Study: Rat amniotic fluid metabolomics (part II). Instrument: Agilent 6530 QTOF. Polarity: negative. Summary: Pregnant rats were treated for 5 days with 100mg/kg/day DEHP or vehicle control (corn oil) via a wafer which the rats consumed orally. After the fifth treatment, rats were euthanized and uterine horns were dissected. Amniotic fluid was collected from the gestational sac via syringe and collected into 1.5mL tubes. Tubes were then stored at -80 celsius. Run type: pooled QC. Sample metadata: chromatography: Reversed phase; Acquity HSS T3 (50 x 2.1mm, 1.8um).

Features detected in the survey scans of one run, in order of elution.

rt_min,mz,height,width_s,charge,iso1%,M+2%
22.01,309.171,2.0e3,12,1,26,-
22.01,592.266,2.0e3,4,-,-,-
22.01,279.164,1.8e3,13,-,-,-
22.02,591.352,2.5e3,3,-,-,-
22.02,136.893,2.4e3,7,-,-,-
22.02,134.893,5.8e3,83,-,-,-
22.02,483.367,4.6e3,3,1,30,-
22.03,128.950,4.3e3,42,-,-,-
22.03,98.939,3.5e3,42,-,-,-
22.04,325.112,4.0e3,3,1,28,-
22.04,381.259,3.8e3,6,-,-,-
22.04,351.253,3.7e3,4,1,31,-
22.04,271.218,3.1e3,4,-,-,-
22.04,335.219,2.9e3,4,-,-,-
22.04,405.263,2.8e3,4,-,-,-
22.04,344.084,2.5e3,3,-,-,-
22.04,409.293,2.2e3,3,1,37,-
22.04,369.244,2.1e3,14,1,32,-
22.04,118.928,1.6e3,48,-,-,-
22.04,347.252,1.5e3,3,-,-,-
22.05,357.208,4.9e3,3,-,-,-
22.05,269.212,3.5e3,4,1,17,-
22.05,385.239,2.0e3,3,-,-,-
22.06,636.262,1.0e4,4,1,38,-
22.06,321.243,5.6e3,4,-,-,-
22.06,354.114,4.8e3,3,-,-,-
22.06,700.307,4.7e3,2,1,38,-
22.06,622.293,4.5e3,3,1,35,-
22.06,762.277,3.2e3,2,1,24,-
22.06,373.117,2.3e3,3,-,-,-
22.06,882.587,2.1e3,2,1,60,-
22.06,744.516,1.6e3,2,-,-,-
22.06,830.263,1.5e3,3,-,-,-
22.07,694.290,6.9e3,3,1,36,15
22.07,585.341,2.1e3,6,-,-,-
22.07,504.310,8.5e3,4,-,-,-
22.07,393.284,2.0e3,9,-,-,-
22.08,818.590,2.8e3,4,1,55,-
22.08,505.324,2.6e3,3,-,-,-
22.09,528.311,2.4e3,5,-,-,-
22.10,674.278,2.7e3,5,-,-,-
22.10,602.302,2.2e3,4,1,40,45
22.11,600.205,1.9e3,4,1,43,-
22.11,576.203,1.9e3,3,-,-,-
22.11,545.270,1.6e3,2,-,-,-
22.12,323.259,6.7e3,4,1,26,-
22.12,568.269,4.8e3,4,1,27,-
22.12,592.269,2.4e3,3,1,30,-
22.12,340.257,1.8e3,6,-,-,-
22.12,345.244,4.5e3,5,-,-,-
22.12,439.341,4.5e3,5,1,30,-
22.12,134.865,1.6e3,5,-,-,-
22.12,361.238,1.5e3,5,-,-,-
22.13,480.315,6.4e3,4,-,-,-
22.13,354.116,2.2e3,3,-,-,-
22.14,339.254,7.6e3,6,-,-,-
22.14,670.289,6.3e3,4,1,34,-
22.14,614.345,4.8e3,3,1,25,13
22.14,947.614,2.5e3,3,1,64,-
22.14,159.946,1.9e3,5,-,-,-
22.14,688.264,1.6e3,6,-,-,-
22.15,526.291,8.8e3,5,-,-,-
22.15,365.269,6.6e3,3,-,-,-
22.15,794.592,5.1e3,4,1,57,16
22.15,676.303,3.8e3,5,1,35,-
22.15,598.291,3.4e3,4,1,42,39
22.15,738.277,3.0e3,4,1,30,-
22.15,366.268,2.7e3,3,-,-,-
22.15,451.333,2.1e3,2,-,-,-
22.16,367.246,8.3e3,7,1,24,-
22.16,437.327,5.4e3,7,1,33,-
22.16,132.868,1.8e3,129,-,-,-
22.16,842.591,1.8e3,9,-,-,-
22.17,257.212,3.1e3,4,-,-,-
22.17,213.184,2.7e3,3,-,-,-
22.17,309.175,2.7e3,8,-,-,-
22.17,595.388,2.0e3,4,-,-,-
22.17,415.250,1.5e3,8,-,-,-
22.17,375.255,3.1e3,4,1,32,-
22.17,242.943,2.8e3,6,-,-,-
22.18,174.956,1.1e4,5,-,-,-
22.18,580.315,5.4e3,4,1,39,36
22.18,185.119,3.4e3,3,-,-,-
22.18,658.332,2.4e3,3,1,49,-
22.18,136.892,2.0e3,5,-,-,-
22.18,164.926,1.9e3,5,-,-,-
22.18,248.964,1.6e3,7,-,-,-
22.18,662.279,1.5e3,2,-,-,-
22.19,351.254,4.5e3,8,1,26,-
22.19,98.939,3.2e3,6,-,-,-
22.19,163.897,3.2e3,6,-,-,-
22.19,211.134,2.2e3,3,-,-,-
22.19,119.908,1.9e3,6,-,-,-
22.19,459.311,1.8e3,11,-,-,-
22.20,385.259,7.0e3,3,1,22,41
22.20,502.294,5.5e3,4,-,-,-
22.20,381.261,5.2e3,7,-,-,-
22.20,128.950,4.0e3,6,-,-,-
22.20,145.925,2.8e3,7,-,-,-
22.20,319.244,2.1e3,4,-,-,-
22.20,327.252,2.0e3,7,-,-,-
22.20,279.164,1.7e3,7,-,-,-
22.20,227.129,1.5e3,3,-,-,-
22.20,115.921,1.5e3,6,-,-,-
22.20,549.377,1.5e3,9,1,39,-
22.21,321.243,1.1e4,3,1,25,-
22.21,311.170,1.0e4,5,-,-,-
22.21,333.220,9.2e3,3,1,21,-
22.21,363.253,9.0e3,4,1,20,-
22.21,481.352,6.4e3,4,-,-,-
22.21,435.312,5.8e3,4,-,-,-
22.21,134.892,4.4e3,6,-,-,-
22.21,479.337,3.9e3,6,-,-,-
22.21,369.243,3.3e3,6,-,-,-
22.21,495.190,2.0e3,4,-,-,-
22.21,357.216,1.9e3,2,-,-,-
22.21,416.143,1.9e3,2,-,-,-
22.21,409.292,1.5e3,5,-,-,-
22.21,816.575,1.5e3,4,1,71,-
22.22,461.327,7.2e3,9,1,30,-
22.22,397.169,4.2e3,3,-,-,-
22.22,187.098,2.9e3,3,-,-,-
22.22,465.345,2.5e3,3,-,-,-
22.22,398.173,1.9e3,3,-,-,-
22.22,858.583,1.6e3,4,-,-,-
22.22,259.191,1.6e3,2,-,-,-
22.22,612.262,9.4e3,3,-,-,-
22.22,792.574,8.3e3,2,1,51,-
22.22,670.288,7.4e3,2,-,-,-
22.22,609.321,6.8e3,3,1,27,-
22.22,426.171,5.2e3,3,-,-,-
22.22,445.177,3.8e3,3,-,-,-
22.22,629.517,3.4e3,3,1,45,25
22.22,643.531,3.0e3,2,1,44,-
22.22,958.674,1.8e3,3,-,-,-
22.23,628.282,2.0e3,9,-,-,-
22.24,655.351,1.5e3,4,-,-,-
22.25,467.194,2.0e3,3,-,-,-
22.25,491.357,1.5e3,5,-,-,-
22.26,271.227,8.5e3,3,1,15,-
22.26,400.212,3.9e3,4,-,-,-
22.26,225.185,3.2e3,4,1,19,-
22.27,401.222,1.5e3,5,-,-,-
22.27,947.611,1.0e4,3,1,45,16
22.27,404.129,1.5e3,3,-,-,-
22.28,627.280,5.3e3,9,-,-,-
22.28,295.227,4.3e3,4,-,-,-
22.28,520.270,2.2e3,3,-,-,-
22.28,421.295,1.6e3,9,-,-,-
22.28,227.128,1.5e3,3,-,-,-
22.29,129.936,4.5e3,9,-,-,-
22.29,211.133,4.4e3,3,-,-,-
22.29,973.627,2.2e3,3,1,74,-
22.29,309.241,2.0e3,4,-,-,-
22.30,670.290,6.7e3,5,1,34,-
22.30,503.305,6.0e3,2,-,-,-
22.30,342.265,5.2e3,3,-,-,-
22.30,997.627,2.8e3,4,1,58,-
22.30,884.600,1.8e3,5,-,-,-
22.30,597.489,1.7e3,3,1,52,-
22.31,580.318,7.8e3,3,1,37,44
22.31,658.334,4.3e3,3,1,37,-
22.31,371.281,3.3e3,3,1,26,-
22.31,738.277,3.0e3,4,1,46,-
22.31,171.103,2.8e3,2,-,-,-
22.31,460.287,2.7e3,4,-,-,-
22.31,380.132,2.2e3,3,-,-,-
22.31,976.683,2.0e3,3,-,-,-
22.31,806.501,1.7e3,6,1,50,-
22.31,405.269,1.7e3,16,-,-,-
22.31,600.290,1.6e3,4,-,-,-
22.31,115.956,1.6e3,10,-,-,-
22.31,720.305,1.5e3,4,1,53,-
22.32,676.303,5.6e3,4,1,36,12
22.32,598.292,3.6e3,4,-,-,-
22.32,599.310,1.7e3,4,-,-,-
22.32,863.567,1.5e3,9,-,-,-
22.32,670.388,5.5e3,3,1,39,-
22.32,407.281,4.9e3,4,1,30,-
22.32,390.276,2.7e3,5,-,-,-
22.32,119.908,2.0e3,5,-,-,-
22.32,960.685,1.8e3,5,1,57,29
22.32,509.376,1.7e3,5,-,-,-
22.32,744.293,1.5e3,4,-,-,-
22.33,381.260,9.2e3,5,1,28,-
22.33,174.956,8.1e3,4,-,-,-
22.33,101.935,6.8e3,21,-,-,-
22.33,319.263,5.0e3,2,-,-,-
22.33,369.243,4.4e3,4,-,-,-
22.33,134.892,4.0e3,4,-,-,-
22.33,604.317,2.6e3,4,1,41,49
22.33,609.469,1.9e3,4,-,-,-
22.33,387.253,1.8e3,5,-,-,-
22.33,523.361,1.7e3,6,-,-,-
22.33,958.674,1.7e3,5,-,-,-
22.33,413.256,1.5e3,6,-,-,-
22.34,367.247,9.3e3,4,-,-,-
22.34,457.352,5.7e3,4,1,28,-
22.34,505.352,4.4e3,8,-,-,-
22.34,321.243,4.3e3,4,-,-,-
